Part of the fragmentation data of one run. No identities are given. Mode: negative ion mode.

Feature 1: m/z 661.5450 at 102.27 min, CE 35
643.5207	100
625.1772	76
617.6893	73
607.3742	49
299.3408	44
626.2128	43
623.6752	33
510.7986	32
599.7090	32
573.5713	29
589.5408	28
631.1432	23
598.6508	22
366.0479	20
577.4002	16
279.3290	15
502.5255	14
443.3876	13
575.6978	12
561.6006	12
519.5475	12
587.6343	11

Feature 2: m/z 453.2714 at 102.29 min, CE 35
407.3476	100
435.2967	5

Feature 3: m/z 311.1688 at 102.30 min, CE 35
182.9869	100
197.0900	18
184.0438	13
293.2370	11
267.2333	6
198.0305	5
169.9735	4
225.1519	4
239.2288	4
211.1581	3
226.1179	3
212.0840	2

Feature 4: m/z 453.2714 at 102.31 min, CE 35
407.3190	100
408.3688	89
435.0733	7
435.6993	3

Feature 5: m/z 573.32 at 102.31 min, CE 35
519.4616	100
554.7538	3

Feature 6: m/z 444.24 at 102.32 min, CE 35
387.3910	100
425.4242	75
400.2363	57
388.4455	56
399.4124	51
353.9323	31
426.2672	28
415.3193	27
427.3645	24
390.4531	17
381.4520	17
241.1887	16
398.4820	12
363.3032	12
179.0227	12
346.1641	10
370.9428	10
297.3196	9
397.2805	9
199.0052	8
372.1108	8
242.0356	7

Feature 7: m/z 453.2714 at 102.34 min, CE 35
407.3615	100
435.2267	4

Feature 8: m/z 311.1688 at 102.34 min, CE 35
182.9440	100
197.0956	15
183.9633	13
293.2762	10
247.3018	8
198.0310	8
267.2745	7
239.2355	4
170.0886	3
225.0168	3
211.0740	3
226.0638	2

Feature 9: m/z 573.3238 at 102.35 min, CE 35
519.4549	100
555.5852	4

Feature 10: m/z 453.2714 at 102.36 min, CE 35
408.3662	100
407.3582	88
435.3468	8
436.1589	4
391.4740	2

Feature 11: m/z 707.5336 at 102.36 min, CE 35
299.3428	100
689.6998	18
690.8041	13
654.5580	13
634.8482	4
650.4649	4
645.5530	4
417.4815	4
677.7833	3
661.8198	3
377.2114	3
664.7630	3
679.8310	2
671.4485	2
602.5526	2
673.8289	2
359.3691	2
593.8487	2
672.8259	2

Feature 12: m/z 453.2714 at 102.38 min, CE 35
407.3346	100
435.2926	5

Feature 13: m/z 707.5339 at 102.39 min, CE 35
299.3030	100
689.5709	12
671.2593	9
653.3696	9
688.8222	6
660.9982	5
662.8289	4
651.6882	4
673.7626	4
650.0433	4
646.8304	3
647.6266	3
670.1514	3
422.3945	3
663.7296	2

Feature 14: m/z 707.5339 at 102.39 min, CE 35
299.2539	100
300.3518	39
689.9100	32
661.7695	8
654.5450	6
360.3652	6
664.6405	5
548.0827	5
593.5488	4
663.7136	4
691.7752	3
481.5453	3
690.7430	3
671.6086	3
621.0843	3
523.8521	3
552.7230	3
616.7300	3
693.6765	2
645.8609	2
438.3229	2
408.9054	2

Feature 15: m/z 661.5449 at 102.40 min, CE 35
299.3347	100
643.0435	82
643.9193	77
645.3343	74
601.0657	69
625.1548	53
617.2004	44
407.7220	43
607.4328	38
617.8624	35
619.5465	29
623.7557	28
405.4003	28
589.4129	27
521.6048	26
573.2711	24
477.4751	20
561.2520	19
603.6957	17
543.0490	16
633.7211	16
293.1768	15

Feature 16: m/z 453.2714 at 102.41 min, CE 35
408.4228	100
407.3608	94
435.3613	11
436.2930	5
200.9110	2

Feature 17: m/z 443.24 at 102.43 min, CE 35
387.3676	100
407.3835	62
353.2706	44
425.5143	36
399.4422	24
389.3288	21
388.4707	19
383.3210	13
335.3060	13
398.3543	13
397.3127	12
355.2167	11
259.1584	11
179.1088	10
277.2016	9
382.4121	9
293.0456	7
145.0485	7
309.2742	7
313.1977	7
413.3976	6
239.2553	6

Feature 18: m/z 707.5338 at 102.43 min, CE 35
299.2737	100
653.4440	13
688.8173	12
689.7553	11
663.5595	6
661.3101	5
688.0700	4
662.7328	4
647.5073	4
644.9066	4
671.3964	3
669.3297	3
553.0866	3
631.5965	3
670.5679	3
617.7892	3
644.0497	3
478.7776	3
679.5290	3
584.4852	2
445.2309	2
539.2675	2

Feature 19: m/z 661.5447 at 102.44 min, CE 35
299.2670	100
643.7975	94
615.3599	73
617.4067	72
599.7211	66
625.6992	52
503.3870	35
523.7463	34
339.1907	33
305.1931	31
519.2933	29
585.6202	28
303.1955	26
625.0594	26
577.8403	26
607.2694	25
571.2793	21
560.2663	21
243.1204	20
269.8584	18
643.1452	17
514.1158	17

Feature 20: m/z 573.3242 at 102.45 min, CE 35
519.4749	100
555.4523	3

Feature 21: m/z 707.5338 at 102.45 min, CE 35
299.2529	100
655.2983	46
300.2955	44
690.6906	42
691.9627	32
653.4586	23
691.3524	22
673.4943	21
649.8854	20
665.4052	10
662.4207	10
650.6305	10
655.9343	9
456.5051	8
681.8037	7
609.6036	7
225.1013	7
325.3455	7
617.4563	7
503.3964	7
693.6585	6
467.4278	6

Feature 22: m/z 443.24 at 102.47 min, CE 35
387.3778	100
407.3237	81
353.3900	45
335.3817	38
389.2112	37
425.3937	36
388.0825	22
424.3427	18
386.4742	14
383.2500	11
355.2019	8
385.3402	8
179.1215	7
390.7655	7
339.2537	6
380.4045	6
277.2973	6
381.3885	5
199.2473	5
359.1283	5
295.0239	5
376.1547	5

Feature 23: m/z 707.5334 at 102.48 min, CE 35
299.2910	100
689.8465	17
653.3192	12
644.6245	8
671.4140	7
663.4129	6
688.6760	6
407.3721	5
297.2910	4
649.6993	3
575.8310	3
679.8482	2
634.9824	2
651.0375	2
645.5734	2
325.3397	2
384.3813	2

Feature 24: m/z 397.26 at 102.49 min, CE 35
343.3930	100
325.3153	83
379.3860	47
353.2663	45
299.2191	10
361.2403	9
334.2679	7
282.8894	6
318.3232	5
367.4044	5
345.3130	4
370.4402	4
267.1713	4
337.1744	3
356.2488	3
359.1704	3
355.2395	2

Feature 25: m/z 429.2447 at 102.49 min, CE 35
341.2255	100
339.3596	82
410.7893	48
411.5007	43
357.3947	25
369.0771	22
393.2348	21
275.2957	16
387.2385	15
179.0940	10
280.8765	10
313.1605	9
158.9582	8
227.2677	8
219.2030	8
253.1289	7
402.6702	7
283.0924	7
403.2884	7
365.4101	7
413.2257	7
329.4059	6

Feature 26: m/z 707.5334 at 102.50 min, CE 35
387.4089	100
299.3268	51
655.4764	38
300.3657	36
691.6658	25
673.3829	13
665.2773	11
690.6870	11
663.6026	10
653.5264	8
629.2766	7
619.2934	6
693.4271	6
648.8107	6
654.3493	4
646.8210	4
235.2399	4
393.2719	4
343.3850	4
429.3690	4
625.2789	3
628.2862	3

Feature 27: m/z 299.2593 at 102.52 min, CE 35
254.2767	100
255.3084	50
239.2495	33
282.9395	19
263.1500	14
184.9718	13
183.1806	11
245.0012	9
183.9470	8
210.9491	7
219.0556	7
284.2497	6
126.9934	6
186.2306	5
256.2988	5
128.8523	4
261.1917	4
241.1154	3
227.2700	3
86.9591	3
198.0087	2

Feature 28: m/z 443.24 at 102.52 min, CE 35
387.4552	100
407.3816	75
353.2625	42
398.9956	38
424.5059	26
425.3694	23
381.4010	21
355.4102	18
383.4314	16
371.3194	16
335.1791	11
389.4256	11
259.1042	10
396.7729	10
397.4405	9
295.3657	9
415.5020	8
185.2147	8
399.7314	8
380.1797	7
382.3867	7
237.1511	7

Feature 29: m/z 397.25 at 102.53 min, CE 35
325.3821	100
343.4007	67
379.3764	41
353.4174	25
335.3799	25
378.2982	8
299.2993	5
334.2924	4
361.3902	4
359.3131	4
313.2701	3
152.9683	2
382.3449	2
280.3073	2
303.3643	2
267.1344	2

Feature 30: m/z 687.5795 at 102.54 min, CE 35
641.7920	100
626.5757	2
669.5905	2

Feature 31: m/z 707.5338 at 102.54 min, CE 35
299.3132	100
300.2709	54
655.3475	47
690.8303	33
653.5170	24
691.8500	21
664.6889	18
688.8487	14
339.3279	12
675.7527	11
552.8071	10
647.5842	9
433.0240	7
255.0052	7
401.4313	6
591.8890	6
555.8251	6
637.6240	5
453.4821	5
694.7376	5
618.5814	5
625.3962	5

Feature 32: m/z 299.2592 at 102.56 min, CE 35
253.2898	100
281.1034	50
239.1897	31
283.0842	13
185.0690	9
184.0773	8
257.7171	6
263.0812	4
169.0814	4
227.1847	3
182.9465	3

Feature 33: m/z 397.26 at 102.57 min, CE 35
325.3051	100
343.2716	91
379.3578	41
353.3933	25
339.2766	16
351.3485	15
311.1707	7
198.9167	5
377.3247	4
359.2985	4
321.1797	4
215.1112	3
368.2274	3
381.2189	3
337.2784	3
267.1550	3
389.2312	3
145.0135	3
194.9755	2
378.2248	2
281.0639	2
265.1365	2

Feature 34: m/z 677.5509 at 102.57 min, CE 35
659.7474	100
633.8132	52
615.7155	38
641.2838	34
639.3964	22
618.7455	17
269.0877	13
658.3500	12
632.9584	11
621.8234	11
613.2760	11
299.3251	10
623.8267	9
487.3922	8
660.6338	7
617.6435	7
579.7225	6
419.1804	6
301.2482	6
312.2789	5
549.5511	5
603.4380	5

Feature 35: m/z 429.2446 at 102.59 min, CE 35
411.1814	100
341.2386	68
357.2944	21
393.4015	19
370.8827	16
385.2252	15
325.2650	14
401.1450	12
343.1704	10
395.4885	9
369.2699	9
413.0257	7
356.0448	7
323.1603	7
368.3535	7
179.1937	6
219.2370	5
241.2828	5
374.2532	5
283.1592	5
311.3566	4
195.0655	4

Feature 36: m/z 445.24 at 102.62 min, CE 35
401.3068	100
427.4344	98
399.3211	67
381.1276	60
355.2257	54
387.7574	51
408.6809	46
353.3037	45
337.3034	41
339.3301	39
402.3940	39
400.2990	33
359.1363	32
409.4765	32
389.2605	30
327.3993	22
229.9173	22
325.3517	21
407.4751	20
214.1953	17
341.3248	17
293.0948	16

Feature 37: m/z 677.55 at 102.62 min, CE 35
615.6843	100
659.7366	79
641.5761	45
658.9267	32
325.2923	25
547.2945	24
269.1080	20
633.1375	20
591.5390	20
621.5500	20
623.2034	19
661.6343	12
603.4786	11
339.2659	11
321.3409	11
205.0379	11
323.6566	10
436.3572	10
527.3477	9
613.0515	9
649.9048	9
215.9992	9

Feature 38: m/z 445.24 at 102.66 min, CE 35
427.3043	100
408.9950	68
388.3657	54
400.2321	54
390.3785	28
381.0509	27
426.2950	26
389.4206	23
222.1765	23
398.6757	20
355.2399	20
335.1941	15
321.2738	14
295.2125	14
415.4599	14
337.3850	13
386.4591	13
399.4442	12
349.0470	11
373.2443	10
235.1764	10
354.0797	9

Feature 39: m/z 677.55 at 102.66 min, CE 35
659.6397	100
615.7264	83
655.6931	46
633.6183	43
631.7233	38
613.0587	35
269.0524	27
660.6411	27
639.3941	23
641.4506	22
623.5898	22
477.3932	20
593.1068	17
299.2779	17
603.5551	16
503.5830	15
609.9669	13
617.9134	13
647.6985	13
416.1072	12
632.6288	10
377.3112	9

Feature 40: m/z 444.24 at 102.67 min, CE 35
387.3919	100
354.2305	56
408.2521	55
399.3507	42
400.3427	39
407.4521	36
425.4041	27
426.2447	20
179.0278	13
233.9802	12
381.1801	12
311.7269	12
398.0326	12
415.4382	10
427.3575	10
271.3321	10
180.0202	8
414.3701	8
358.2391	7
181.1275	7
392.1206	7
316.2190	7

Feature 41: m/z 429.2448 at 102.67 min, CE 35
339.3142	100
341.2782	54
411.3251	53
325.2962	26
369.2937	23
373.4205	23
179.0320	17
356.9330	11
400.4475	10
321.2382	10
375.1347	9
393.3991	8
176.0616	7
241.2774	7
396.4475	6
383.1105	6
349.2153	6
299.3376	5
355.3531	5
324.2422	5
243.2353	5
211.2346	5

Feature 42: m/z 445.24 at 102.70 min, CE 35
400.8169	100
427.2310	76
409.4135	73
407.3318	69
381.0592	65
408.4384	64
259.2495	59
417.3144	54
398.7518	47
359.3221	44
385.2817	41
353.1827	41
404.1576	33
413.2585	30
399.4775	29
178.9392	26
429.0943	25
315.0823	24
302.3378	24
411.3419	23
297.3675	22
319.2590	20

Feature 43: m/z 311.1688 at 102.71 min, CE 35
182.9944	100
196.9929	15
183.9163	14
293.2981	11
198.0065	8
267.2248	7
239.0994	6
249.3009	5
170.0466	5
247.2865	5
225.2835	4

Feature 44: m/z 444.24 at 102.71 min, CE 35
387.4642	100
425.5235	58
388.4693	57
426.4227	43
399.3308	34
407.4611	27
400.3427	24
389.3687	22
383.3292	13
178.9795	13
417.5038	12
297.3346	11
338.2690	11
283.1772	10
381.4571	10
372.2249	9
408.4405	9
415.4106	9
359.4423	9
313.1900	8
130.9189	8
134.9197	7

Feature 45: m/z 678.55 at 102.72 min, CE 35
633.8631	100
659.5998	87
660.2201	51
660.8310	45
615.6819	35
616.9167	31
574.4966	26
642.4123	22
632.7874	20
634.6998	19
476.0522	18
544.8050	17
340.3954	17
617.7626	15
588.9152	15
561.7446	14
619.5400	11
370.1806	10
211.1113	10
383.2485	10
505.4431	9
310.9791	9

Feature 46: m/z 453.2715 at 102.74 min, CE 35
407.3407	100
435.1675	5

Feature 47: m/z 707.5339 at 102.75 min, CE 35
299.3517	100
689.6404	43
654.4277	18
672.4573	9
690.4426	7
407.4987	7
647.8870	5
323.1445	5
649.5014	5
648.6876	5
630.0034	4
673.5901	4
627.3554	4
691.0464	3
665.4976	3
376.9202	3
315.2738	3
662.5103	3
565.4141	3
422.2601	3
401.4581	3
381.3633	3

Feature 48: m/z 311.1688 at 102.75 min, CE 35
182.9550	100
197.1072	16
184.0471	15
293.1692	11
247.1555	7
198.0753	7
267.1096	5
239.2838	5
169.9709	4
249.2781	4
226.1159	3

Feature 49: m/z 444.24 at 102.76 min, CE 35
426.3469	100
425.2846	61
399.2755	53
353.3190	48
218.8653	43
389.4074	42
407.2969	39
371.3721	36
354.3903	35
179.1024	32
388.4746	30
383.2633	30
401.2417	24
262.0313	18
347.9192	17
277.0523	16
400.4521	16
243.0750	15
398.2839	15
335.2335	15
255.1252	14
408.1687	13

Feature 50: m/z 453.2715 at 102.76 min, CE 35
407.4039	100
408.3754	93
435.2794	8
436.3018	4
410.4318	2

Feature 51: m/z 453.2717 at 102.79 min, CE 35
407.3445	100
435.0755	5

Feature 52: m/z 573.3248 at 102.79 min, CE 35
519.4066	100

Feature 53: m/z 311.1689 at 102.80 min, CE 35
182.9433	100
184.0022	14
197.0775	10
293.2023	8
267.3262	8
198.0735	8
247.2801	6
249.1701	3
225.2039	3
170.0228	2

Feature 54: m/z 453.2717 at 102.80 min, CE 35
408.3690	100
407.3250	83
435.2300	7
436.2808	6

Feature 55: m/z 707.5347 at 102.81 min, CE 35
299.3111	100
689.7967	46
300.3220	40
650.1749	30
690.8094	26
654.1118	25
654.7624	23
392.3304	14
680.2289	13
691.7211	12
647.9076	11
664.9699	11
663.6845	10
572.4648	10
605.7338	10
620.8996	9
452.4568	9
645.6247	8
564.7783	7
337.4113	7
512.4333	7
643.7031	7

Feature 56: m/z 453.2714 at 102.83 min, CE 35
407.3714	100
435.2076	5

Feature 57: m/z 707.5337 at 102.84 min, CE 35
299.3710	100
689.7120	49
671.2349	24
653.5557	23
688.8216	22
253.7139	16
644.7147	9
648.6712	9
647.6694	8
649.8149	7
651.5983	7
663.7391	6
627.7618	6
673.3618	6
592.8295	6
589.6928	4
618.3289	4
660.8478	4
504.4844	4
645.6498	4
632.5410	4
679.4479	4

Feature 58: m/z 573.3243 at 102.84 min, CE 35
519.5529	100
555.4851	3

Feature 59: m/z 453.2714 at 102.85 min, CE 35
408.3808	100
407.3585	92
435.4044	8
436.2758	4

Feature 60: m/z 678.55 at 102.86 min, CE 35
660.7543	100
616.5483	61
659.5761	60
644.0812	30
642.8648	27
634.6025	20
355.2470	20
238.0483	20
635.8925	18
356.3110	18
632.7383	17
454.3613	16
433.4119	16
422.3675	15
564.7450	14
560.3875	14
662.1456	14
624.2434	14
618.4055	13
533.3725	12
633.5735	11
653.5916	11

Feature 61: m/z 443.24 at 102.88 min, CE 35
387.3569	100
407.3441	58
424.7758	50
389.4683	34
399.3802	33
337.3032	21
355.3162	19
335.3940	19
371.1697	15
383.3247	14
382.3470	13
388.4661	13
415.2993	12
398.2682	11
201.0276	11
357.3965	11
213.2363	11
339.0293	11
259.2900	8
381.4195	8
291.2800	8
342.3354	7

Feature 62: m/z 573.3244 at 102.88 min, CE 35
519.4716	100
555.5417	3

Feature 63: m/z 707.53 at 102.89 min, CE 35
299.3196	100
653.4438	53
688.6033	37
689.5759	27
663.8092	21
690.6080	17
662.0387	13
671.5978	13
673.9717	13
645.8789	12
449.1094	11
591.9491	9
679.3881	7
629.6552	7
648.8632	7
645.2306	6
660.6365	6
550.0692	6
534.4265	5
307.1628	5
297.3009	4
558.7018	4

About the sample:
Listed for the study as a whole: food metagenome, blank sample
Instrument: LTQ-FT (Thermo Fisher Scientific)
Sample: food: Yogurt; organism: food metagenome
Title: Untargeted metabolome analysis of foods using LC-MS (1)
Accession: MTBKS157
